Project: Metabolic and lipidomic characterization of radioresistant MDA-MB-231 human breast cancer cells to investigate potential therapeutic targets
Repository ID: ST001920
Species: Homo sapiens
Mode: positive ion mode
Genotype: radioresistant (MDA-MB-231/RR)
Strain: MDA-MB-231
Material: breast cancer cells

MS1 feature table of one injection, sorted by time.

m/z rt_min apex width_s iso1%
748.4 0.61 1.8e4 7 74
480.6 0.61 1.8e4 3 -
813.5 0.61 1.7e4 7 -
782.6 0.61 3.0e4 5 -
799.1 0.61 2.6e4 6 -
721.4 0.61 2.6e4 7 -
796.3 0.61 2.3e4 2 -
1168.1 0.61 2.2e4 3 -
809.9 0.61 2.1e4 3 -
685.8 0.61 1.9e4 10 -
812.3 0.61 1.8e4 2 -
769.4 0.61 1.7e4 6 -
984.5 0.61 1.6e4 1 -
895.1 0.62 3.0e4 5 -
537.2 0.62 2.5e4 6 -
735.5 0.62 1.8e4 7 -
813.6 0.62 1.8e4 7 -
791.4 0.62 1.7e4 0 -
537.4 0.62 1.7e4 1 -
773.5 0.62 1.7e4 3 -
563.7 0.62 1.8e4 2 -
607.5 0.62 1.7e4 2 -
832.9 0.62 2.7e4 4 -
828.8 0.62 2.1e4 8 -
687.8 0.62 2.0e4 14 -
1034.3 0.62 2.0e4 2 -
1033.8 0.62 1.7e4 3 -
921.2 0.62 1.6e4 3 -
768.6 0.62 2.9e4 2 -
831.7 0.62 2.6e4 9 -
685.2 0.62 2.4e4 5 -
719.9 0.62 2.0e4 3 -
842.9 0.62 1.8e4 3 -
793.5 0.62 1.7e4 5 -
1088.3 0.62 1.6e4 1 -
564.9 0.62 1.6e4 3 -
762.7 0.63 3.3e4 4 41
750.4 0.63 2.1e4 3 -
986.3 0.63 2.0e4 5 -
1039.6 0.63 2.0e4 2 -
641.5 0.63 1.8e4 2 -
812.7 0.63 1.8e4 7 -
508.9 0.63 1.8e4 1 -
829.4 0.63 1.7e4 4 -
848.9 0.63 1.6e4 1 -
592.9 0.63 3.0e4 6 -
612.1 0.63 2.7e4 14 -
824.1 0.63 2.1e4 6 -
586.4 0.63 2.0e4 1 -
1068.8 0.63 1.9e4 1 -
792.5 0.63 1.8e4 10 -
987.6 0.63 1.8e4 1 -
677.2 0.63 1.7e4 2 -
639.0 0.63 1.7e4 2 -
784.4 0.63 3.3e4 3 -
734.7 0.63 3.2e4 1 -
762.4 0.63 3.2e4 8 -
1035.7 0.63 2.9e4 4 90
808.5 0.63 2.7e4 5 -
1014.6 0.63 2.4e4 2 -
833.9 0.63 2.4e4 4 -
624.3 0.63 1.9e4 5 -
642.9 0.63 1.8e4 7 -
730.5 0.63 2.0e4 6 -
598.9 0.63 2.0e4 5 -
676.0 0.63 1.9e4 7 -
837.2 0.63 1.9e4 1 -
894.8 0.63 1.9e4 1 -
693.6 0.63 1.6e4 1 -
578.9 0.63 3.6e4 3 -
799.9 0.63 3.3e4 4 -
1007.3 0.63 2.6e4 3 -
985.8 0.63 2.4e4 2 -
614.6 0.63 2.2e4 8 -
805.6 0.63 2.2e4 6 -
1168.3 0.63 2.1e4 8 -
843.5 0.63 2.0e4 3 -
706.5 0.63 1.9e4 5 -
590.5 0.63 1.8e4 4 -
704.5 0.64 2.6e4 3 -
623.4 0.64 2.3e4 3 -
1034.6 0.64 2.1e4 3 -
766.4 0.64 1.9e4 10 -
703.8 0.64 1.8e4 2 -
1056.3 0.64 1.7e4 5 -
622.7 0.64 1.6e4 6 -
610.3 0.64 3.5e4 14 -
1014.4 0.64 3.2e4 5 -
790.5 0.64 2.7e4 1 -
1033.3 0.64 2.4e4 3 -
597.2 0.64 1.9e4 1 -
782.2 0.64 1.8e4 3 -
1037.8 0.64 1.7e4 3 -
592.8 0.64 2.6e4 1 -
772.5 0.64 2.2e4 8 -
744.4 0.64 2.2e4 10 -
811.5 0.64 2.0e4 6 -
798.7 0.64 3.0e4 6 -
1014.3 0.64 2.9e4 5 -
985.2 0.64 2.8e4 8 -
